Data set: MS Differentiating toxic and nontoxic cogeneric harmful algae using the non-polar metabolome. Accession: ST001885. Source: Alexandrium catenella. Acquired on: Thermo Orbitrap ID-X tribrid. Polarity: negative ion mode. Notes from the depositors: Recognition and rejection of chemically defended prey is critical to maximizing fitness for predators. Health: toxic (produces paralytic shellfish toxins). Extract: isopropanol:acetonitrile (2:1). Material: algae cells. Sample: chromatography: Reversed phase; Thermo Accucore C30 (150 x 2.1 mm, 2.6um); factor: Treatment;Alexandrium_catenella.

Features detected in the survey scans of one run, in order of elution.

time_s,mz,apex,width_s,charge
266,513.020,8.5e4,5,-
266,724.402,8.5e4,4,-
266,320.998,8.4e4,5,-
267,636.277,2.0e5,4,-
267,901.549,1.3e5,8,1
267,800.548,1.3e5,6,-
267,689.511,1.8e5,7,1
267,751.490,9.9e4,5,-
268,688.425,2.6e5,3,-
268,767.532,1.5e5,7,1
268,728.514,1.3e5,4,-
268,986.522,1.2e5,8,-
268,910.512,9.8e4,5,-
269,1213.984,2.8e5,4,1
269,1522.060,2.6e5,3,1
269,1548.076,2.3e5,3,1
269,871.465,1.5e5,3,-
269,231.932,1.4e5,4,-
269,529.281,1.3e5,3,-
269,1193.667,1.1e5,4,1
269,168.836,9.9e4,3,-
269,1576.094,9.3e4,3,1
269,802.561,9.2e4,11,-
269,837.529,3.6e5,3,1
269,485.274,3.5e5,2,1
269,1080.635,2.7e5,4,1
269,706.435,2.5e5,4,1
269,439.252,2.4e5,3,-
269,1017.650,1.7e5,7,1
269,1231.716,1.6e5,4,1
269,957.524,1.3e5,4,1
269,762.529,1.2e5,3,-
269,1122.711,1.1e5,4,1
269,170.833,1.0e5,3,-
269,923.554,9.8e4,4,-
269,1216.985,9.4e4,2,-
269,876.583,9.0e4,8,-
270,602.455,4.3e5,3,1
270,765.483,3.8e5,3,1
270,666.404,3.7e5,3,1
270,863.545,3.6e5,3,1
270,819.530,3.4e5,3,1
270,793.514,1.6e5,3,-
270,788.508,1.1e5,3,-
270,801.527,8.8e4,3,-
270,1603.112,8.2e4,2,-
270,590.446,4.0e5,3,1
270,674.464,1.8e5,3,-
270,985.519,1.7e5,9,-
270,967.634,1.5e5,3,1
270,621.429,1.3e5,2,-
270,917.618,1.3e5,4,1
270,843.561,1.1e5,7,1
270,937.587,1.0e5,4,-
271,963.586,5.1e5,4,1
271,1155.987,4.9e5,4,1
271,771.451,4.8e5,3,1
271,1067.633,3.6e5,3,1
271,523.359,2.6e5,5,1
271,991.634,2.2e5,4,1
271,731.558,2.1e5,3,1
271,159.975,2.1e5,4,-
271,933.539,2.1e5,4,1
271,505.352,1.8e5,3,-
271,941.561,1.3e5,4,1
271,963.603,1.3e5,5,1
271,965.619,1.3e5,4,-
271,1001.639,1.2e5,6,-
271,522.363,1.1e5,4,-
271,991.580,1.0e5,7,1
271,1386.010,1.0e5,3,-
271,1001.550,1.0e5,2,-
271,841.577,9.6e4,4,-
271,1341.020,8.7e4,4,1
271,744.519,8.3e4,4,-
271,739.516,4.3e5,4,1
271,845.598,2.9e5,4,1
271,811.464,2.2e5,3,1
271,679.433,1.9e5,4,-
271,816.564,1.6e5,4,1
271,173.436,1.4e5,5,-
271,1393.997,1.3e5,2,-
271,702.508,1.1e5,7,-
271,701.547,1.0e5,4,-
271,813.480,8.6e4,3,-
272,578.478,2.9e5,5,-
272,631.458,2.1e5,4,1
272,1485.102,2.0e5,4,1
272,1269.950,1.8e5,5,1
272,579.510,1.5e5,3,-
272,521.470,1.1e5,6,-
272,1133.966,1.0e5,4,1
272,633.036,8.3e4,46,-
272,1178.955,5.5e5,4,1
272,293.176,3.1e5,7,1
272,862.597,1.9e5,4,1
272,840.582,1.3e5,6,1
272,795.563,1.2e5,4,1
272,324.254,1.1e5,3,-
272,737.498,1.1e5,5,-
272,501.396,1.0e5,4,-
272,1323.942,8.5e4,3,-
273,875.553,2.1e5,4,-
273,833.523,1.4e5,4,1
273,959.626,1.1e5,13,1
273,1700.254,1.0e5,3,1
273,1222.962,9.4e4,4,1
273,239.060,8.7e4,5,-
273,221.118,8.5e4,7,-
273,1104.794,8.3e4,6,1
274,845.546,2.9e5,7,1
274,1297.943,2.4e5,4,1
274,815.514,1.7e5,4,-
274,674.468,1.5e5,4,-
274,1008.601,1.4e5,4,1
274,1027.655,9.5e4,3,1
274,467.448,8.4e4,11,-
274,781.519,3.1e5,4,1
274,761.494,3.0e5,8,-
274,1214.988,1.2e5,3,1
275,1601.167,1.9e5,4,1
275,703.504,1.1e5,8,1
275,351.008,8.5e4,24,-
275,592.494,2.8e5,7,1
275,1295.024,2.5e5,3,1
275,1139.729,9.6e4,3,1
275,790.560,9.4e4,6,-
276,1502.086,2.9e5,4,1
276,909.517,2.0e5,5,-
276,827.510,9.1e4,6,-
276,1839.189,9.5e4,2,1
276,698.490,9.4e4,3,-
276,619.020,9.2e4,47,-
276,697.048,8.4e4,14,-
277,844.595,4.1e5,2,1
277,683.477,2.1e5,6,1
277,612.476,1.6e5,5,-
277,981.524,1.4e5,4,1
277,576.499,1.4e5,4,1
277,710.496,9.6e4,6,-
277,790.532,2.1e5,5,1
277,736.483,2.1e5,4,1
277,690.493,1.8e5,4,1
277,727.496,1.1e5,6,-
277,910.521,1.0e5,4,-
278,798.610,3.4e5,5,1
278,830.564,1.6e5,4,-
278,605.525,1.4e5,9,1
278,769.468,1.3e5,8,-
278,789.529,1.2e5,3,-
278,728.499,9.4e4,4,-
278,967.508,8.3e4,6,1
279,579.482,1.3e5,4,-
279,892.541,9.9e4,3,-
279,497.025,9.6e4,13,-
279,435.007,8.3e4,14,-
279,1132.627,2.0e5,6,1
279,867.546,1.6e5,4,1
279,901.567,9.5e4,3,-
280,849.573,2.5e5,6,1
280,852.585,1.4e5,5,1
280,1094.651,1.1e5,5,1
280,803.528,1.0e5,3,1
281,780.521,1.8e5,7,1
281,748.446,1.8e5,6,1
281,969.524,1.1e5,11,-
281,1715.172,9.6e4,3,1
281,1055.649,2.7e5,7,1
281,1259.747,2.7e5,5,1
281,580.494,2.2e5,8,1
281,738.417,1.5e5,5,1
281,788.495,1.4e5,7,-
281,1182.003,9.9e4,4,1
281,844.534,9.4e4,4,-
281,640.625,9.0e4,3,-
282,1656.163,3.2e5,4,1
282,703.527,3.2e5,6,1
282,675.520,2.8e5,7,1
282,1347.055,2.0e5,4,1
282,798.512,1.4e5,8,1
282,635.500,1.2e5,8,-
282,702.440,8.6e4,4,-
282,720.451,1.2e5,5,-
282,862.524,9.3e4,4,-
283,1242.016,5.6e5,4,1
283,673.520,1.7e5,6,-
283,1170.003,1.6e5,4,1
283,1168.953,1.4e5,4,-
283,951.513,1.3e5,3,1
283,970.527,1.2e5,11,-
283,1074.621,2.4e5,8,1
283,784.496,2.2e5,6,1
283,1213.029,2.1e5,5,-
283,1184.018,2.1e5,4,1
283,676.513,1.8e5,6,-
283,173.435,1.7e5,11,-
283,896.699,1.6e5,5,1
283,1320.032,1.5e5,4,1
283,1817.551,1.3e5,3,1
283,1206.039,1.3e5,3,1
